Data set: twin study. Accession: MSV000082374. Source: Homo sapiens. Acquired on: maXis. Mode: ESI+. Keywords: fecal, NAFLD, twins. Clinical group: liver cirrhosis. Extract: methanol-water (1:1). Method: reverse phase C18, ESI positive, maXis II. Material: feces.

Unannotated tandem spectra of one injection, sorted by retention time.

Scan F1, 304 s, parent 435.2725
mz,intensity
137.0536,14
161.1303,19
193.1237,20
195.0592,25
266.1536,14
319.1903,20
347.1823,100
417.2648,24
433.2572,49
435.2684,29

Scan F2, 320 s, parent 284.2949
mz,intensity
85.1016,14
88.0374,10
88.0830,10
107.0849,8
127.1487,12
139.1149,13
149.1291,9
163.1513,12
267.2600,9
284.2954,100

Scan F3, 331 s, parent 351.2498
mz,intensity
135.1147,11
179.1438,24
189.0942,9
210.1350,10
220.1448,8
224.1108,8
257.0706,8
334.2989,11
349.2783,18
351.2509,100

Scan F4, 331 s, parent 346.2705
mz,intensity
75.0264,6
145.1015,6
179.1397,12
191.0887,5
250.0209,6
271.2104,7
301.1671,5
317.1743,7
327.2793,5
346.2734,100

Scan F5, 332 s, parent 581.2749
mz,intensity
434.2057,6
435.2209,9
447.2162,7
449.2301,14
493.2255,6
508.2479,11
522.2624,13
537.2864,100
538.2881,32
539.2946,8

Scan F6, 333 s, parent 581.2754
mz,intensity
417.2047,10
419.2276,8
421.1973,8
433.1982,9
434.2127,13
449.2395,8
509.2838,9
522.2534,12
537.2879,100
538.2899,23

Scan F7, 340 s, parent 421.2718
mz,intensity
98.9832,61
143.0624,14
155.0114,100
219.2176,14
271.2054,13
294.3141,10
307.1567,11
355.2169,18
402.3458,12
419.2823,22

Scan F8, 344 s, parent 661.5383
mz,intensity
321.2401,100
322.2468,12
363.2888,18
364.2903,5

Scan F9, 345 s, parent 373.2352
mz,intensity
91.0612,9
109.1012,8
115.0790,7
125.0222,11
164.0731,7
301.8696,11
311.2829,8
331.3009,14
341.7679,7
373.2390,100

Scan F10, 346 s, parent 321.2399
mz,intensity
101.0620,8
105.0709,8
109.1007,20
113.0587,7
121.0999,9
175.1510,10
245.2240,7
287.2761,9
305.2856,6
321.2383,100

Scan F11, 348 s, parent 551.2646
mz,intensity
391.1875,12
392.1909,9
393.2077,10
407.2246,14
435.2187,12
436.2218,9
495.2792,11
508.2468,9
523.2713,13
551.2648,100

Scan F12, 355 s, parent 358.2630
mz,intensity
97.0920,18
98.9752,24
116.9852,19
119.0857,21
160.1231,19
168.1118,23
189.1207,39
198.1284,84
335.2265,19
358.2611,100

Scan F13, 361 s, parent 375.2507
mz,intensity
105.0680,3
111.0495,2
125.0248,2
128.0585,2
202.1365,3
320.0909,3
337.0868,2
339.2792,3
373.2809,2
375.2504,100

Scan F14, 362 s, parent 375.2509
mz,intensity
79.0596,1
155.0077,2
235.1668,1
281.0763,1
285.2607,1
322.1800,1
335.1961,2
371.2743,1
373.3111,2
375.2520,100

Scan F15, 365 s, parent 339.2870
mz,intensity
83.9738,6
135.1161,7
149.1331,8
238.0902,8
277.2219,7
299.2110,7
333.2172,9
337.1039,9
337.2736,9
339.2890,100

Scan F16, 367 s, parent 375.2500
mz,intensity
81.0649,9
118.0620,9
167.0876,11
216.9153,9
249.1856,9
255.2041,11
303.1706,10
320.2198,11
334.2139,8
375.2484,100

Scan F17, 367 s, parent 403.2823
mz,intensity
95.0839,3
98.9827,3
155.0099,2
191.1662,1
316.3065,1
330.2480,2
342.2521,2
343.2553,2
401.2677,14
403.2838,100

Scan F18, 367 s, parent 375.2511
mz,intensity
79.0530,13
84.0805,14
96.0917,11
116.9634,12
195.9954,12
215.1818,16
276.1991,12
326.2635,16
328.2647,12
375.2492,100

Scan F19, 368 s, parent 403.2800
mz,intensity
95.0857,6
155.0126,6
229.0569,2
325.6620,3
335.1762,4
343.2669,4
364.1806,3
401.2751,21
401.3582,3
403.2834,100

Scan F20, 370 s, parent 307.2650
mz,intensity
81.0681,29
95.0821,29
109.0983,44
161.1321,16
163.1083,17
220.2179,19
261.2184,20
293.2981,14
305.3049,29
307.2615,100

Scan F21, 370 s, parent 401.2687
mz,intensity
109.1037,9
126.0922,8
149.1323,8
154.0988,9
255.1693,9
325.2520,9
359.1971,6
364.3071,7
399.3083,10
401.2681,100

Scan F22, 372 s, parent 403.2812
mz,intensity
95.0793,3
125.0309,3
133.0966,4
137.1340,3
142.0893,4
195.0648,3
312.3096,3
343.2507,3
401.2682,14
403.2820,100

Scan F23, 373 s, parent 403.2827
mz,intensity
109.0301,1
123.1227,1
135.1162,2
155.0098,2
174.0655,1
365.1418,1
366.2159,1
396.8540,2
401.2691,23
403.2821,100

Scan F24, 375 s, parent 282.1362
mz,intensity
166.0613,19
200.0820,19
201.0938,19
206.0845,19
215.1057,54
222.1135,78
241.1214,19
243.1249,21
252.1271,100
253.1272,16

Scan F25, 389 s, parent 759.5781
mz,intensity
377.2667,100
378.2671,37
379.2819,36
401.2661,71
402.2705,25
403.2823,54
404.2806,9
405.3000,75
406.3031,23
407.3162,8

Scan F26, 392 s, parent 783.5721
mz,intensity
401.2648,10
403.2816,100
404.2852,26

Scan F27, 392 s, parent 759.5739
mz,intensity
379.2829,29
380.2857,8
403.2812,100
404.2847,21
405.2899,4

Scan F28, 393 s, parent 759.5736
mz,intensity
379.2835,25
380.2850,8
403.2823,100
404.2833,31
405.2896,6

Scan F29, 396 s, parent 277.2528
mz,intensity
95.0481,100
107.0867,5
123.0774,7
174.0414,4
275.2374,7
277.2544,92

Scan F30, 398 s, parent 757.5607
mz,intensity
377.2660,45
378.2715,13
401.2659,4
403.2841,100
404.2863,19

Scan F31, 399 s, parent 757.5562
mz,intensity
377.2675,73
378.2684,23
401.2650,13
403.2818,100
404.2873,25

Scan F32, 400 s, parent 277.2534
mz,intensity
81.0414,8
81.0681,6
85.1022,12
95.0469,92
96.0528,5
97.0549,6
159.0986,6
194.1542,5
209.1521,7
277.2539,100

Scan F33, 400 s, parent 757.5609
mz,intensity
377.2682,100
378.2701,28
399.2490,6
400.2501,6
401.2651,14
403.2809,77
404.2856,18
405.2976,6

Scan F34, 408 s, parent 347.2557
mz,intensity
83.0823,4
107.0844,4
130.9999,11
213.9872,12
229.1886,9
283.1166,9
345.1986,5
347.2570,100

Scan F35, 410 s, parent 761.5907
mz,intensity
381.2979,12
401.2688,5
403.2813,100
404.2845,28

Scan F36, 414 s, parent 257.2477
mz,intensity
75.0408,12
79.0547,16
83.0808,16
84.0869,13
85.0986,31
97.0977,24
103.0748,30
125.0912,17
173.1554,18
257.2491,100

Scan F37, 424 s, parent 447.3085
mz,intensity
155.0215,7
165.0908,14
183.0367,6
275.2103,7
385.1958,6
387.2937,5
412.3122,5
445.2620,6
445.3676,9
447.3038,100

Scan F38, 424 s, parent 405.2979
mz,intensity
91.0472,2
112.9664,2
117.0714,5
125.0191,8
137.0401,2
156.0526,4
161.1401,3
403.2173,3
403.2829,46
405.2982,100

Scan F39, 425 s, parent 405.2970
mz,intensity
125.0190,2
403.2796,19
405.2975,100

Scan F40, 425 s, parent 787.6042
mz,intensity
403.2827,12
405.2979,100
406.3005,22

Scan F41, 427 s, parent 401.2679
mz,intensity
121.0603,10
135.1188,13
149.0925,8
280.2621,8
323.2941,9
383.3108,16
383.3333,18
384.3261,8
399.3953,13
401.2662,100

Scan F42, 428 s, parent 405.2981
mz,intensity
125.0185,1
403.2823,25
405.2976,100

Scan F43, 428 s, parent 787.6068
mz,intensity
401.2663,16
402.2703,12
403.2816,47
404.2873,12
405.2987,100
406.3019,27

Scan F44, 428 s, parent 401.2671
mz,intensity
85.0994,5
95.0881,6
144.0773,4
177.0935,4
256.1125,4
283.8356,5
299.2933,5
383.3281,14
385.3364,4
401.2658,100

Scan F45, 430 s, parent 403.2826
mz,intensity
125.0169,6
125.0471,3
144.1029,3
145.0989,3
300.2356,5
344.7017,3
401.1797,3
401.2672,55
401.3334,3
403.2842,100

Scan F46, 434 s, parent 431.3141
mz,intensity
98.0691,8
133.1046,7
151.0714,9
165.0915,37
166.0946,14
167.0682,10
169.0985,9
231.1354,7
347.1843,8
431.3151,100

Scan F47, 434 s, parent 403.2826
mz,intensity
109.0972,12
121.1069,14
131.0845,7
197.0973,12
205.1928,4
257.0364,7
291.3014,6
323.2390,7
401.2680,77
403.2827,100

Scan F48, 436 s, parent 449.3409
mz,intensity
98.9968,10
113.1270,10
167.0736,8
183.2005,8
236.1338,9
285.2804,9
309.1248,11
311.2915,8
413.3542,9
449.3419,100

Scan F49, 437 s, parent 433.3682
mz,intensity
123.0799,6
151.0754,100
152.0796,8
191.1069,21
205.1223,14
415.3632,4

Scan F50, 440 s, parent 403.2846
mz,intensity
81.0702,31
95.0784,14
123.1136,9
173.0932,9
197.0727,13
205.1996,13
303.0519,14
361.2231,10
401.2657,65
403.2851,100

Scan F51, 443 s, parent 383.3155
mz,intensity
95.0480,26
113.0586,41
176.1400,5
177.1613,7
215.1465,6
305.2836,100
306.2869,46
323.2956,81
324.2907,13
325.3087,6

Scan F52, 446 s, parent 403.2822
mz,intensity
109.1025,7
124.1225,6
125.0190,14
136.1245,6
222.2214,8
265.2502,6
299.1426,7
323.3030,11
401.2664,96
403.2828,100

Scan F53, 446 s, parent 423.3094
mz,intensity
93.0670,7
97.1014,8
109.1018,8
121.1068,13
142.0464,8
149.1337,13
151.1491,9
157.0232,7
245.1893,7
423.3065,100

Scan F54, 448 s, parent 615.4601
mz,intensity
139.1093,7
159.1169,8
290.9415,9
332.1990,9
337.2378,12
399.3406,8
403.2416,7
612.4225,9
613.4495,35
615.4637,100

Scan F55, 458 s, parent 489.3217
mz,intensity
139.1521,5
429.3011,12
430.2968,7
443.3407,4
452.3798,4
469.3401,4
484.6772,6
486.4455,6
487.3239,8
489.3207,100

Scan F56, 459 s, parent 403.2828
mz,intensity
179.1041,5
401.2676,68
401.3447,4
403.2829,100

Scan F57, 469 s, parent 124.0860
mz,intensity
84.0553,6
95.0911,9
124.0866,100

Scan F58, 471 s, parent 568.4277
mz,intensity
119.0863,44
133.0999,44
145.0991,51
153.0665,29
171.1184,38
182.1087,28
476.3654,39
477.3682,39
566.5625,49
568.4351,100

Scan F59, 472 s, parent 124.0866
mz,intensity
82.0637,7
124.0858,100

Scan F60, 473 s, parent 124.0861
mz,intensity
83.0588,13
124.0867,100

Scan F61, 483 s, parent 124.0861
mz,intensity
83.0603,6
97.0755,9
124.0856,100

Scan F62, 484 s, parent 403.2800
mz,intensity
93.0663,3
125.0278,5
299.2305,5
401.2676,81
403.2830,100

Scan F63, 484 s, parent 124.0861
mz,intensity
110.9408,4
124.0864,100

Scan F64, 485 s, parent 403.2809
mz,intensity
311.2944,3
333.2666,4
401.2698,74
403.2812,100

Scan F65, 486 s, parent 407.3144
mz,intensity
83.0856,8
101.0605,10
111.0359,10
140.0045,9
196.1272,7
259.2388,8
308.2724,6
349.1270,10
405.2927,15
407.3110,100

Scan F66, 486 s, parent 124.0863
mz,intensity
84.0498,8
107.0587,18
124.0885,100

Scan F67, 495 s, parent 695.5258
mz,intensity
83.0812,5
101.0705,5
107.0850,5
522.5222,6
523.5285,4
692.4877,7
692.5714,8
693.4824,5
693.5615,7
695.5216,100

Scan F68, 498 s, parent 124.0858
mz,intensity
83.0593,6
124.0863,100

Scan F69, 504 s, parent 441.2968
mz,intensity
81.0677,11
91.0565,7
107.0859,16
109.0996,8
121.1021,10
132.0896,7
145.1013,10
147.1194,13
149.1305,11
441.2983,100

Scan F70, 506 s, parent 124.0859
mz,intensity
83.0586,5
107.0611,4
124.0870,100

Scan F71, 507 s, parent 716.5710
mz,intensity
252.2667,15
264.2684,100
265.2783,18
414.2976,28
415.3061,19
518.4958,38
519.4919,15
536.5030,32
537.5081,20
698.5615,22

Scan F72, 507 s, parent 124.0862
mz,intensity
112.0387,6
124.0858,100

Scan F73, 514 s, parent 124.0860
mz,intensity
123.0896,3
123.9649,10
124.0314,2
124.0857,100

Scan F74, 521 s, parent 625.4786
mz,intensity
267.1907,6
275.1635,8
289.1747,9
347.2480,6
433.4090,6
489.4635,7
587.4972,6
622.0307,6
623.4636,27
625.4820,100

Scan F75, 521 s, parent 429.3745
mz,intensity
149.0924,6
163.1105,6
165.0903,73
166.0915,5
177.0906,8
191.1027,8
203.1074,7
205.1233,11
219.1384,8
429.3748,100

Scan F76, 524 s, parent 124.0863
mz,intensity
108.0639,5
124.0857,100

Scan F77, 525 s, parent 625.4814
mz,intensity
83.0887,3
234.1143,5
247.1294,10
268.1213,4
282.2819,4
346.2495,4
608.5843,4
622.4479,5
623.4584,9
625.4844,100

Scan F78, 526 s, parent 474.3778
mz,intensity
95.0847,9
133.1024,11
144.0453,11
168.0915,8
400.3665,15
456.3625,17
457.3768,14
472.4012,9
472.4492,10
474.3761,100

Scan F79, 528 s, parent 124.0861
mz,intensity
83.0592,9
84.0445,6
84.0638,7
124.0866,100

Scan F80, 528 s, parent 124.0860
mz,intensity
84.0616,5
124.0862,100

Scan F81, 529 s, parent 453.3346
mz,intensity
121.0993,8
148.0770,9
149.0843,9
187.0377,100
313.2737,9
361.3317,9
418.4200,8
450.4179,14
451.1787,9
453.3372,88

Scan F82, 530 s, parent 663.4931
mz,intensity
128.0301,5
334.2402,6
359.2713,3
403.2570,4
421.2679,18
422.2710,6
576.4594,19
577.4615,8
660.5234,5
663.4944,100

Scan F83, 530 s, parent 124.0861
mz,intensity
83.0594,4
84.0576,4
96.0491,4
96.0633,7
104.0289,5
124.0838,100

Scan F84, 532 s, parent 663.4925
mz,intensity
252.2667,2
334.2383,6
421.2657,9
422.2785,5
435.2766,3
576.4601,12
577.4606,2
645.4807,3
660.5161,3
663.4936,100

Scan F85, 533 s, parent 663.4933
mz,intensity
77.0352,5
93.0741,8
97.0977,5
167.0570,5
244.1427,4
421.2724,13
576.4540,19
660.6155,5
661.4837,5
663.4958,100

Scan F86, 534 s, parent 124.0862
mz,intensity
83.0589,4
84.0431,6
95.0627,3
124.0860,100

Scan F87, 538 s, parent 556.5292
mz,intensity
252.2653,8
268.2605,6
270.2793,13
284.2942,16
496.4724,6
520.5125,14
538.5192,100
539.5225,34
540.5285,8
556.5309,58

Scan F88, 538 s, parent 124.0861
mz,intensity
106.0641,5
108.0405,4
124.0852,100

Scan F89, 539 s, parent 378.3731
mz,intensity
83.0835,2
99.0783,2
113.0579,2
173.0824,1
261.2378,2
279.0997,2
282.2384,1
317.2478,2
376.3440,1
378.3723,100

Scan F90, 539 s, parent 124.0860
mz,intensity
83.0567,3
107.0599,4
124.0862,100

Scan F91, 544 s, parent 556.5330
mz,intensity
254.2488,6
266.2845,8
284.2964,31
285.2997,9
302.3045,7
520.5080,21
538.5196,100
539.5229,41
540.5247,8
556.5308,85

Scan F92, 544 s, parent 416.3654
mz,intensity
107.0453,4
123.0807,11
137.0565,5
150.0669,9
151.0756,71
152.0777,10
163.1095,5
177.0933,4
191.1070,17
416.3658,100

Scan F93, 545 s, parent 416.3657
mz,intensity
107.0476,7
137.0326,7
145.1068,12
150.0667,11
151.0761,85
165.0901,11
191.1039,12
219.1385,8
311.2461,8
416.3649,100

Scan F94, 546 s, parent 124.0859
mz,intensity
108.0689,5
124.0862,100

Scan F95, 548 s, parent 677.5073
mz,intensity
128.0325,8
316.2379,5
348.2489,9
389.2753,4
417.2862,5
435.2795,15
590.4824,10
591.4712,6
675.5079,10
677.5100,100

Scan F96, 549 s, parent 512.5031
mz,intensity
242.2474,8
256.2628,7
270.2781,15
284.2899,11
302.3036,8
476.4810,12
494.4927,100
495.4960,39
496.5006,7
512.5048,66

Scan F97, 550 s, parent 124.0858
mz,intensity
83.0600,3
124.0858,100

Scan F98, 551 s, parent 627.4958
mz,intensity
86.0947,3
233.1446,3
251.2472,3
308.2585,8
309.2629,3
326.2742,4
383.2945,4
624.4650,7
625.4795,48
627.4982,100

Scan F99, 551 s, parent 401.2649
mz,intensity
126.0230,10
264.2633,14
299.1220,9
300.2379,9
399.2680,7
399.3038,20
401.2677,100

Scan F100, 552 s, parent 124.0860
mz,intensity
79.0540,5
83.0584,9
124.0864,100
